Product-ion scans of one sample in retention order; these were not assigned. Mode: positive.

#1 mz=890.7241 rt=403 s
210.1309/100
211.1346/13
312.1698/12
429.3669/5
887.6208/4

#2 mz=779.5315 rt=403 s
779.5315/100
495.2903/64
355.0608/30
496.2942/19
299.0494/15
356.0621/15
359.0185/12
371.0930/10
357.0587/9
223.0479/9
284.9986/8
429.0818/6
210.1306/5
281.0377/5
360.0220/5
249.2058/5
300.0499/5
497.2972/4
156.1160/4
476.3708/4
301.0481/4
311.2488/4

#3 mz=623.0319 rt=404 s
623.0323/100
540.0045/83
477.9851/31
558.0155/27
393.9638/19
475.9899/19
455.9821/14
415.9661/12
413.9710/11
331.9442/10
541.0064/9
351.9507/8
289.9315/6
457.9782/5
395.9593/4
329.9482/4
290.9145/3

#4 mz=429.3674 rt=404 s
165.0694/100
177.0710/20
163.0888/18
191.0874/16
429.3666/15
149.0724/15
205.1040/14
166.0726/12
219.1204/8
175.0909/8
137.0711/7
201.1075/5
233.1374/5
159.0944/4

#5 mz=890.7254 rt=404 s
210.1312/100
211.1344/14
312.1699/12

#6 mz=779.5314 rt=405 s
779.5310/100
495.2891/70
496.2935/19
355.0592/17
299.0500/9
356.0616/7
249.2067/6
359.0210/6
210.1320/5
223.0460/5
311.2467/5
497.2935/5
357.0576/5
284.9971/4
371.0927/4
281.0378/3
360.0170/3

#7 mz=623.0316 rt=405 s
623.0311/100
540.0040/93
477.9852/32
558.0154/29
393.9635/21
475.9893/19
455.9826/18
413.9706/14
415.9668/13
331.9430/11
541.0063/10
351.9515/8
289.9307/7
457.9773/6
353.9466/4
269.9232/4
290.9141/4
478.9853/4

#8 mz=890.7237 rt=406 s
210.1311/100
211.1339/13
312.1691/13
633.3916/4

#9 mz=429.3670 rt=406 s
165.0693/100
205.1041/21
191.0874/18
177.0710/17
163.0894/16
149.0719/14
429.3650/13
219.1211/10
175.0898/8
166.0721/7
233.1377/6
187.0901/5
137.0723/5

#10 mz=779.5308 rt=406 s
779.5305/100
495.2887/71
355.0615/28
496.2921/20
359.0215/10
210.1313/10
299.0522/9
356.0607/8
223.0477/8
357.0597/7
371.0890/6
249.2054/6
284.9965/5
497.2945/5
311.2456/4
429.0815/4
301.0486/4
156.1160/4
723.4996/4
281.0385/3
372.0902/3
224.0475/3

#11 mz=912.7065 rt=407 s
912.7064/100
262.1275/9
616.3936/6
489.2891/4
210.1313/4
362.1856/4
658.5028/2
785.6055/2
617.3944/2
558.4473/1
479.2710/1
352.1631/1
749.5213/1
786.6109/1
263.1305/1
659.5076/1
490.2957/1
757.5733/1
225.0555/1
156.1155/1
474.2897/1
363.1883/1

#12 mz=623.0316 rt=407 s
623.0314/100
540.0037/86
477.9854/29
558.0151/28
475.9897/19
393.9638/18
455.9835/16
415.9667/12
413.9706/11
541.0058/9
331.9438/9
351.9522/6
289.9305/5
457.9788/5
353.9464/4
395.9593/4
478.9843/4
269.9241/4
329.9474/4

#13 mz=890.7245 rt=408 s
210.1310/100
633.3906/16
211.1343/14
312.1689/12
632.3889/12
634.3935/5

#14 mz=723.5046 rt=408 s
723.5038/100
495.2896/16
311.2474/10
469.2717/9
496.2891/4
237.2062/3
156.1152/2
547.4697/2
470.2804/1
720.5228/1
497.2960/1
312.2540/1
210.1314/1
100.0827/1
473.3033/1
105.0407/1
127.0131/1
135.0938/1
185.0235/1
721.5122/1

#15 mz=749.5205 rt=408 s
749.5195/100
495.2895/22
496.2919/6
311.2485/3
210.1312/3
746.5410/3
156.1155/2
747.5416/2
497.2977/1
312.2538/1

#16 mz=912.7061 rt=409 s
912.7065/100
262.1277/7
616.3927/5
210.1315/3
489.2891/3
362.1851/3
749.5201/2
617.3983/2
658.5068/2
785.6052/2
479.2673/1
352.1635/1
490.2923/1
558.4492/1
263.1299/1
659.5067/1
786.6077/1
474.2878/1
211.1341/1
757.5724/1
559.4500/1
363.1908/1

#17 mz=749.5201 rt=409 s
749.5201/100
495.2893/24
496.2921/6
210.1319/3
746.5372/3
311.2471/3
497.2963/2
156.1158/1
312.2494/1

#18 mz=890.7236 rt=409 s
210.1310/100
633.3909/23
632.3879/17
211.1344/14
312.1696/11
634.3940/6

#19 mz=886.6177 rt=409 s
632.3883/100
210.1311/77
633.3907/37
312.1693/9
634.3938/8
211.1345/7

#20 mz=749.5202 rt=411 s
749.5198/100
495.2899/22
496.2921/7
746.5408/4
311.2487/2
210.1311/2
312.2514/1
747.5425/1
156.1154/1
237.2065/1

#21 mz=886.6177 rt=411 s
632.3886/100
210.1310/44
633.3923/36
634.3941/7
312.1703/5

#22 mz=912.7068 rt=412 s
912.7064/100
262.1275/8
616.3923/6
210.1309/4
362.1853/4
489.2909/3
617.3978/3
658.5040/2
749.5214/2
785.6048/2
263.1292/1
479.2700/1
352.1630/1
558.4486/1
490.2952/1
659.5067/1
474.2883/1
363.1888/1
757.5783/1
750.5262/1
786.6089/1
225.0569/1

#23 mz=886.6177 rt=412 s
632.3884/100
633.3917/38
210.1311/34
634.3939/8

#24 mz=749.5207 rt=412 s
749.5205/100
495.2901/23
746.5454/6
496.2922/5
210.1314/4
311.2470/3
747.5451/2
156.1164/2
497.2938/1
745.5273/1
312.2498/1
237.2060/1
473.3058/1

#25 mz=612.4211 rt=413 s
210.1309/100
312.1696/71
185.0610/31
100.0826/24
84.9970/23
157.0635/21
156.1150/17
313.1729/16
211.1334/10
284.1735/9
186.0640/4

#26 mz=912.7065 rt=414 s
912.7061/100
262.1269/8
616.3929/7
210.1307/4
489.2886/3
362.1848/3
658.5025/2
617.3961/2
749.5210/2
785.6021/2
479.2703/1
352.1641/1
558.4475/1
263.1304/1
659.5046/1
490.2944/1
786.6088/1
757.5737/1
225.0584/1
474.2901/1
363.1877/1
618.3985/1

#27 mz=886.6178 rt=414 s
632.3885/100
210.1312/49
633.3912/36
634.3948/7
312.1699/6
211.1345/4

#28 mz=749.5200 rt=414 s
749.5204/100
495.2906/22
496.2949/6
746.5387/4
311.2462/3
210.1306/2
156.1159/1
497.2961/1
473.3065/1
237.2065/1

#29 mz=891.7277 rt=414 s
210.1313/100
211.1342/13
312.1692/12
633.3921/8
634.3942/7

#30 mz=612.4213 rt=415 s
210.1312/100
312.1699/77
100.0826/33
185.0602/32
84.9970/27
157.0635/23
156.1154/22
313.1736/14
211.1358/11
284.1729/9

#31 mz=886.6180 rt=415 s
632.3885/100
210.1312/55
633.3916/38
634.3948/8
312.1696/6
211.1342/6

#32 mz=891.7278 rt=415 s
210.1311/100
211.1344/14
312.1692/13
633.3910/9
634.3946/6

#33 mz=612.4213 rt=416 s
210.1310/100
312.1690/90
185.0611/41
157.0632/28
84.9973/26
100.0831/21
156.1152/19
313.1725/15
211.1350/13
284.1736/10
186.0631/6

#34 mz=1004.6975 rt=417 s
1004.6964/100
210.1306/12
262.1281/6
616.3956/6
489.2938/3
837.4841/2
362.1876/2
838.4819/2
211.1342/2
617.3978/2
703.5116/1
411.2826/1
877.5840/1
490.2960/1
650.4407/1
312.1667/1
474.2953/1
412.2764/1
447.2738/1
751.5036/1
156.1152/1
560.3636/1

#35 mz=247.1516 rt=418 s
124.0606/100
148.0627/23
107.0317/12
189.0930/5
165.0906/4

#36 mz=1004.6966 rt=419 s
1004.6981/100
210.1317/12
616.3979/7
262.1259/4
489.2929/4
362.1863/4
837.4839/4
617.3999/3
750.4951/2
877.6090/2
1002.7065/2
312.1662/1
560.3707/1
100.0834/1
650.4390/1
476.3456/1
490.2890/1
703.5215/1
156.1152/1
263.1323/1
878.6165/1
411.2773/1

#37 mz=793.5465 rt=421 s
793.5475/100
495.2886/56
496.2941/14
210.1315/5
311.2480/5
497.2966/3
156.1149/2
312.2509/2
313.2648/2

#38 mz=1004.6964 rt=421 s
1004.6963/100
210.1309/16
616.3937/8
262.1269/8
617.3999/4
211.1364/4
362.1855/3
837.4774/3
411.2778/3
156.1159/3
750.5032/2
736.4310/2
490.2918/2
1001.5865/2
1002.7064/2
489.3079/2
475.2937/1
651.4075/1
100.0809/1

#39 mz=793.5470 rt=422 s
793.5468/100
495.2892/61
496.2925/15
497.2963/3
311.2477/3
312.2491/3

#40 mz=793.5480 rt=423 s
793.5472/100
495.2897/65
496.2918/20
311.2466/4
497.2909/4
210.1318/4

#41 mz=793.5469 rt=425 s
793.5466/100
495.2898/58
496.2930/16
311.2478/5
210.1297/3
497.2960/3

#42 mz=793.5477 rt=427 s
793.5475/100
495.2901/73
496.2939/19
311.2466/6
497.2953/4

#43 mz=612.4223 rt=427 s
312.1694/100
185.0605/45
157.0636/30
100.0829/30
84.9967/29
156.1158/23
210.1313/22
311.2471/20
313.1727/18
284.1732/13
314.1769/5
186.0667/5
211.1354/4

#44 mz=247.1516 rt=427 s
124.0609/100
148.0629/35
107.0313/12
125.0625/8
165.0921/8
189.0940/7
135.0577/5
108.0330/4

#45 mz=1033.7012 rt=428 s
1033.7001/100
210.1292/10
616.3943/7
262.1266/3
617.3987/3
997.7234/2
211.1341/2
489.2954/2
440.2837/2
1031.7291/2
490.2927/1
998.7402/1
634.4032/1

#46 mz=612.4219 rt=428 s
312.1692/100
185.0606/41
84.9970/38
100.0828/33
157.0635/30
156.1156/29
210.1304/25
313.1744/17
311.2457/13
284.1740/12
103.0102/7

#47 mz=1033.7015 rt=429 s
1033.6984/100
210.1304/11
262.1267/6
616.4053/4
489.2990/2
156.1155/2
362.1856/2
617.3932/1
793.5674/1
211.1358/1

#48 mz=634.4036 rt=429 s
634.4050/100
225.0564/59
352.1655/54
479.2694/38
210.1312/27
353.1646/13
232.1160/8
480.2693/7
156.1142/7
631.4885/5
207.1179/5
226.0617/5
632.4641/4
250.1289/4
124.9954/4
312.1730/3
211.1344/3
125.0726/3
481.2719/3

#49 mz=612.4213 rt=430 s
312.1700/100
185.0609/48
84.9970/39
100.0832/38
157.0630/28
156.1159/25
210.1306/24
313.1727/19
284.1737/11
311.2470/10
157.1198/6
186.0646/6
103.0105/5
158.0689/4

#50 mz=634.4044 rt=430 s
634.4040/100
352.1646/48
225.0571/46
479.2668/28
210.1313/20
353.1731/11
480.2688/10
156.1175/7
631.4581/5
124.9947/5
232.1133/5
226.0574/3
84.9982/3
481.2756/3
109.0725/3
632.4665/3
632.3983/3
354.1805/2
207.1199/2
631.5195/2
147.0954/2
100.0827/2

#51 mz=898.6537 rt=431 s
898.6525/100
632.3917/18
210.1329/16
616.3914/11
383.2825/8
211.1344/7
156.1152/6
644.4213/6
372.2845/6
182.1351/5
896.7371/5
633.3962/5
599.4315/4
356.0604/3
516.3619/3
472.3385/3
405.2623/2
357.0594/2
384.2856/2
625.2708/2
578.3164/2
618.3660/2

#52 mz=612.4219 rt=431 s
312.1701/100
185.0609/50
84.9968/38
157.0636/36
100.0825/32
210.1308/29
156.1158/29
284.1725/17
313.1713/15
186.0637/6
211.1339/4

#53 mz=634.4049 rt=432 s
634.4042/100
352.1635/50
225.0565/43
479.2687/27
210.1309/18
353.1704/9
156.1155/9
226.0615/6
232.1135/6
480.2718/5
632.6108/4
211.1360/4
124.9970/3
631.4739/3
233.1198/3
250.1227/2
100.0855/2
406.2651/2
109.0719/2

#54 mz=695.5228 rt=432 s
695.5240/100
190.8842/7
693.5407/6
311.2859/4
693.4558/4
156.1150/3
692.5050/2
660.4793/2
109.0742/1

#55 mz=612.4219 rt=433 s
312.1692/100
185.0607/44
84.9970/41
100.0825/29
157.0635/28
156.1157/27
210.1316/27
313.1711/22
284.1727/15
186.0654/7
103.0100/6
211.1344/5

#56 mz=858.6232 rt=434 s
858.6227/100
856.2090/12
855.2164/10
262.1262/7
210.1299/6
616.3918/6
489.2938/5
602.3793/5
604.4131/4
617.3953/3
362.1876/3
731.5219/2
156.1165/2
190.8836/2
504.3683/2
605.4243/2
856.6008/1
333.2682/1
238.0883/1
732.5317/1
263.1265/1
363.1927/1

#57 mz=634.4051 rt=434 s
634.4023/100
352.1636/55
225.0574/52
479.2695/34
210.1305/25
480.2695/9
353.1653/7
232.1155/6
156.1158/6
124.9959/4
226.0634/4
631.4926/4
211.1317/4
250.1268/3
632.4845/2
284.1713/2
632.3770/2

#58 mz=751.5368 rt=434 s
751.5358/100
495.2900/17
497.3051/8
210.1313/5
496.2948/4
156.1165/4
748.5527/3
749.5206/3
311.2422/2
498.3061/2
127.0162/1
473.3060/1
312.2586/1
748.7126/1
185.0222/1
709.3934/1
211.1368/1
237.2070/1
749.5924/1
627.6045/1
109.0715/1

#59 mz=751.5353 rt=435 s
751.5359/100
495.2880/15
497.3044/9
496.2888/5
156.1150/3
498.3066/3
748.5480/3
210.1329/2
749.5100/2
311.2480/2
499.3051/1
748.6793/1
313.2682/1
100.0832/1
312.2503/1
709.3809/1
145.0228/1
123.0920/1
475.3279/1
111.0915/1
211.1306/1
667.7051/1

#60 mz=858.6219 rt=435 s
858.6212/100
262.1263/7
616.3975/6
210.1309/4
855.2069/3
604.4202/3
504.3640/2
489.2866/2
362.1870/2
617.3972/2
602.3714/2
333.2706/2
605.4166/2
856.2081/2
731.5217/1
156.1176/1
100.0816/1
560.4315/1
211.1339/1
363.1934/1
449.2855/1
856.5999/1

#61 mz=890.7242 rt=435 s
210.1309/100
632.3882/80
633.3923/27
312.1696/16
211.1350/14
634.3917/5
591.2574/4

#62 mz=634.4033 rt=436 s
634.4040/100
225.0577/59
352.1655/53
479.2658/27
210.1297/18
480.2715/10
232.1123/9
353.1661/6
156.1151/4
226.0590/4
631.4846/3
211.1342/3
250.1293/3

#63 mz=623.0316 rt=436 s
623.0319/100
540.0036/93
477.9845/36
558.0153/29
393.9632/19
475.9903/19
455.9826/18
415.9661/12
413.9711/12
331.9440/11
541.0070/10
351.9504/8
457.9785/7
289.9312/5
395.9582/4
353.9476/4
478.9810/4
290.9160/4

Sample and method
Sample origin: Moorena bouillonii
MS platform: impact HD
This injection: latitude and longitude as deposited: 5.90 N, 162.12 W; material: cyanobacterial biomass; shrimp association: shrimp; setting: Palmyra Atoll; extract: dichloromethane-methanol (2:1)
Study: Moorena bouillonii extracts
Keywords: Cyanobacterium, Moorena bouillonii
MassIVE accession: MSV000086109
